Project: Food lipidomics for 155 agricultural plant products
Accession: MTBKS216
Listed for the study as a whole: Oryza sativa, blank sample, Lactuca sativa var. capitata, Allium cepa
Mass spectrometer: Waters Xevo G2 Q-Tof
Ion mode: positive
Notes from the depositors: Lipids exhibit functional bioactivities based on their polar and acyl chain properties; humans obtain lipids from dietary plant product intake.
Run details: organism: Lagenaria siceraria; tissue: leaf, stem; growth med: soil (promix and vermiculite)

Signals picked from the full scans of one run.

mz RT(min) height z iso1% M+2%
274.1583 2.02 1.3e3 1 27 -
1082.8780 2.02 1.3e3 3 229 -
466.2926 2.02 9.6e2 - - -
182.0808 2.02 6.1e2 - - -
489.3665 2.02 5.3e2 - - -
1382.4452 2.02 3.7e2 - - -
183.1379 2.02 3.2e2 - - -
1363.1125 2.02 3.2e2 - - -
147.9317 2.03 1.1e3 - - -
275.2560 2.03 8.7e2 - - -
411.3290 2.03 6.0e2 - - -
702.4730 2.03 5.1e2 1 39 -
1084.5435 2.03 4.6e2 - - -
1363.4462 2.03 3.5e2 - - -
786.4883 2.04 5.4e2 1 52 -
207.1571 2.04 3.6e2 - - -
1022.5759 2.04 1.2e3 2 116 -
149.0239 2.04 6.3e2 - - -
1022.5613 2.06 1.4e3 1 40 -
691.4027 2.06 6.9e2 - - -
188.9625 2.06 6.6e2 - - -
586.4307 2.06 4.0e2 - - -
1363.4203 2.06 3.4e2 1 56 -
584.4160 2.06 8.2e2 - - -
599.4109 2.06 4.9e2 - - -
274.1643 2.06 3.9e2 - - -
300.2925 2.06 3.4e2 - - -
1033.5612 2.06 1.5e3 - - -
170.1320 2.06 6.0e2 - - -
169.1338 2.06 4.5e2 - - -
241.2158 2.06 3.6e2 - - -
1377.0741 2.07 5.8e2 - - -
169.1377 2.07 4.1e2 - - -
700.4457 2.08 4.4e2 - - -
812.5048 2.09 5.1e2 - - -
207.1603 2.09 4.8e2 - - -
611.2240 2.09 4.0e2 - - -
602.4270 2.09 1.5e3 - - -
686.4479 2.09 4.6e2 - - -
600.4147 2.10 1.2e3 - - -
798.4835 2.10 1.2e3 1 63 -
718.4673 2.10 5.1e2 - - -
671.2660 2.10 4.3e2 1 58 -
496.3524 2.10 5.2e2 - - -
199.1692 2.10 5.2e2 - - -
169.1326 2.10 4.3e2 - - -
147.9368 2.10 4.3e2 - - -
621.4235 2.10 4.0e2 - - -
190.9556 2.11 5.8e2 - - -
1034.8169 2.12 8.1e2 1 23 -
1025.0576 2.12 5.6e2 - - -
497.3403 2.12 5.1e2 - - -
1109.3091 2.12 4.3e2 - - -
1378.1191 2.12 3.9e2 - - -
255.2343 2.12 3.7e2 - - -
1028.3274 2.13 7.0e2 - - -
1108.2844 2.13 4.6e2 - - -
312.3667 2.13 4.6e2 - - -
142.1241 2.13 3.4e2 - - -
1377.7496 2.15 6.2e2 1 70 -
375.2715 2.15 3.6e2 - - -
856.5473 2.17 1.1e3 - - -
583.4255 2.17 5.5e2 - - -
633.4142 2.17 4.5e2 - - -
840.5633 2.17 4.4e2 - - -
352.3190 2.18 1.4e3 - - -
1077.5419 2.18 1.0e3 - - -
169.1243 2.18 8.9e2 - - -
512.3315 2.18 8.5e2 - - -
856.5348 2.18 8.3e2 1 53 -
384.3258 2.18 6.2e2 - - -
861.5139 2.18 3.8e2 - - -
179.0733 2.18 3.7e2 - - -
588.3626 2.20 1.4e3 1 52 -
688.4823 2.20 4.5e2 - - -
838.5290 2.22 3.2e2 - - -
281.2490 2.24 5.5e2 - - -
169.1362 2.25 4.3e2 - - -
599.4043 2.26 1.4e3 - - -
361.2866 2.26 6.2e2 - - -
300.2911 2.26 4.3e2 - - -
376.2869 2.27 8.8e2 - - -
169.1298 2.27 6.2e2 - - -
199.1677 2.27 4.5e2 - - -
149.9292 2.28 7.5e2 - - -
128.1053 2.28 3.9e2 - - -
660.4662 2.28 3.4e2 - - -
188.9608 2.29 6.5e2 - - -
389.2727 2.29 4.6e2 - - -
373.3083 2.30 1.4e3 - - -
374.3192 2.30 9.0e2 - - -
360.3095 2.30 6.3e2 - - -
255.2324 2.30 6.1e2 - - -
111.0946 2.30 5.4e2 - - -
185.1232 2.32 7.1e2 - - -
583.4215 2.32 6.9e2 - - -
814.5260 2.32 4.4e2 - - -
593.2833 2.34 4.1e2 - - -
352.3215 2.34 4.4e2 - - -
391.2815 2.34 3.8e2 - - -
